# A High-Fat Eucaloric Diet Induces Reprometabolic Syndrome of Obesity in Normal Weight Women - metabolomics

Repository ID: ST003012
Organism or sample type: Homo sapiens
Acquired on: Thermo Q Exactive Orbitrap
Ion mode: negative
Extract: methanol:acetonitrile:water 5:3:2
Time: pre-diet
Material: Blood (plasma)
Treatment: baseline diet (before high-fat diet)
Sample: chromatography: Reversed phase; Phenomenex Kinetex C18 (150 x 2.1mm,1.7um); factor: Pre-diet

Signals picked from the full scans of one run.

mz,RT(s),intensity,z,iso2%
125.009,218,1.5e5,-,-
169.039,218,1.4e5,-,-
137.993,218,1.4e5,-,-
154.025,218,1.4e5,-,-
174.030,218,1.4e5,-,-
173.033,218,1.4e5,-,-
211.037,218,1.4e5,-,-
254.080,218,1.3e5,-,-
200.021,218,1.3e5,-,-
192.052,218,1.2e5,-,-
193.036,218,1.2e5,-,-
148.038,218,1.2e5,-,-
105.008,218,1.1e5,-,-
112.003,218,1.0e5,-,-
189.052,218,9.6e4,-,-
147.019,218,7.6e4,-,-
202.036,218,2.5e5,-,-
212.069,218,2.2e5,-,-
205.966,218,2.0e5,-,-
239.069,218,1.8e5,-,-
145.038,218,1.6e5,-,-
129.019,218,1.6e5,-,-
268.095,218,1.5e5,-,-
277.096,218,1.5e5,-,-
213.078,218,1.0e5,-,-
236.094,218,1.0e5,-,-
579.358,218,8.5e4,-,-
242.080,218,7.8e4,-,-
149.009,218,3.5e5,-,-
144.030,218,3.2e5,-,-
184.026,218,3.2e5,-,-
209.058,218,3.0e5,-,-
212.057,218,2.9e5,-,-
167.035,218,2.4e5,-,-
225.053,218,2.3e5,-,-
195.042,218,2.3e5,-,-
215.068,218,2.3e5,-,-
171.042,218,2.2e5,-,-
146.022,218,2.1e5,-,-
166.015,218,2.0e5,-,-
194.046,218,2.0e5,-,-
128.012,218,2.0e5,-,-
199.037,218,1.9e5,-,-
179.020,218,1.7e5,-,-
187.025,218,1.6e5,-,-
201.041,218,1.5e5,-,-
166.025,218,1.2e5,-,-
224.057,218,1.2e5,-,-
137.022,218,1.1e5,-,-
252.064,218,1.0e5,-,-
147.055,218,7.2e4,-,-
224.069,219,1.6e5,-,-
129.032,219,1.6e5,-,-
241.048,219,1.2e5,-,-
84.021,219,1.1e5,-,-
210.053,219,9.5e4,-,-
158.974,219,2.2e5,-,-
116.914,219,7.9e4,-,-
154.061,219,7.9e4,-,-
83.026,219,7.3e4,-,-
185.046,220,2.9e5,-,-
106.044,220,2.1e5,-,-
127.014,220,1.9e5,-,-
243.063,220,1.1e5,-,-
178.036,220,1.1e5,-,-
231.063,220,1.0e5,-,-
217.073,220,9.4e4,-,-
66.016,220,8.1e4,-,-
114.008,220,2.5e5,-,-
182.950,220,2.4e5,-,-
236.069,220,1.8e5,-,-
240.064,220,1.1e5,-,-
185.070,220,1.1e5,-,-
140.939,221,1.6e5,-,-
203.068,221,1.4e5,-,-
156.944,221,2.3e5,-,-
280.096,221,1.1e5,-,-
117.931,221,1.1e5,-,-
346.154,221,1.0e5,-,-
132.922,222,2.1e5,-,-
267.100,222,1.1e5,-,-
125.928,222,9.1e4,-,-
192.088,222,6.9e4,-,-
295.143,222,6.8e4,-,-
171.030,223,3.8e5,-,-
158.035,223,3.7e5,-,-
157.015,223,3.0e5,-,-
183.030,223,2.5e5,-,-
128.024,223,2.1e5,-,-
140.024,223,1.9e5,-,-
207.042,223,1.4e5,-,-
210.042,223,1.3e5,-,-
197.046,223,1.2e5,-,-
118.023,223,1.2e5,-,-
215.057,223,9.5e4,-,-
145.027,223,7.8e4,-,-
84.008,223,3.9e5,-,-
158.010,223,2.2e5,-,-
109.014,223,1.7e5,-,-
105.008,223,1.6e5,-,-
136.998,223,1.4e5,-,-
162.049,223,1.0e5,-,-
92.013,223,9.7e4,-,-
100.924,223,8.6e4,-,-
257.079,223,8.5e4,-,-
153.029,223,7.7e4,-,-
277.004,223,7.5e4,-,-
230.068,223,1.3e5,-,-
149.054,223,9.9e4,-,-
147.055,223,9.1e4,-,-
211.081,223,7.0e4,-,-
178.073,224,9.1e4,-,-
318.122,224,8.9e4,-,-
199.098,224,8.9e4,-,-
246.099,224,7.4e4,-,-
148.087,224,6.7e4,-,-
201.957,225,1.4e5,-,-
229.120,225,1.1e5,-,-
174.933,225,1.1e5,-,-
244.084,225,1.1e5,-,-
190.061,225,1.0e5,-,-
281.127,225,1.0e5,-,-
319.143,225,9.7e4,-,-
203.104,225,9.3e4,-,-
152.082,225,9.2e4,-,-
137.071,225,8.8e4,-,-
245.116,225,8.6e4,-,-
176.065,225,8.5e4,-,-
160.087,225,8.4e4,-,-
284.127,225,7.5e4,-,-
111.038,225,7.2e4,-,-
190.109,225,6.9e4,-,-
673.482,225,2.5e5,1,-
890.465,225,1.6e5,1,-
699.497,225,1.6e5,-,-
346.993,225,1.4e5,-,-
866.465,225,1.1e5,-,-
219.088,225,1.0e5,-,-
390.313,225,8.5e4,-,-
113.071,225,7.8e4,-,-
284.268,225,7.7e4,-,-
139.069,225,5.8e4,-,-
288.073,225,1.4e5,-,-
87.839,225,1.2e5,-,-
84.724,225,1.1e5,-,-
534.409,225,8.7e4,-,-
147.074,225,8.6e4,-,-
179.093,225,7.4e4,-,-
846.439,225,6.0e4,-,-
256.236,225,6.0e4,-,-
154.061,226,1.3e5,-,-
151.070,226,9.2e4,-,-
85.172,226,7.3e4,-,-
124.058,226,7.2e4,-,-
220.084,226,6.7e4,-,-
467.287,226,5.1e4,-,-
872.455,226,4.8e4,-,-
862.434,226,1.6e5,1,-
579.358,226,1.6e5,-,-
87.839,226,1.5e5,-,-
595.495,226,1.4e5,-,-
742.540,226,1.2e5,-,-
238.913,226,1.1e5,-,-
838.539,226,1.0e5,1,-
597.368,226,9.1e4,1,-
84.836,226,7.7e4,-,-
87.951,226,7.2e4,-,-
86.062,226,6.2e4,-,-
174.886,226,5.5e4,-,-
316.779,226,5.4e4,-,-
253.217,226,4.1e4,-,-
256.846,227,3.8e5,-,-
160.934,227,3.7e5,-,-
750.546,227,2.5e5,1,-
351.203,227,1.7e5,-,-
84.725,227,1.4e5,-,-
828.577,227,1.3e5,-,-
830.495,227,1.0e5,1,-
724.529,227,9.5e4,1,-
858.527,227,9.0e4,1,-
817.581,227,8.9e4,-,-
885.549,227,7.9e4,-,-
207.105,227,6.7e4,-,-
201.906,227,6.5e4,-,-
82.947,227,6.5e4,-,-
842.592,227,5.3e4,-,-
848.545,227,5.0e4,-,-
257.846,227,7.2e4,-,-
826.561,227,7.0e4,1,-
834.525,227,6.1e4,-,-
164.034,227,5.4e4,-,-
437.268,227,3.8e4,-,-
173.056,227,2.0e5,-,-
248.960,227,1.1e5,-,-
470.152,227,1.0e5,-,-
185.915,227,5.1e4,-,-
184.915,228,3.9e5,-,-
285.083,228,3.5e5,-,-
342.000,228,2.2e5,-,-
101.932,228,2.1e5,-,-
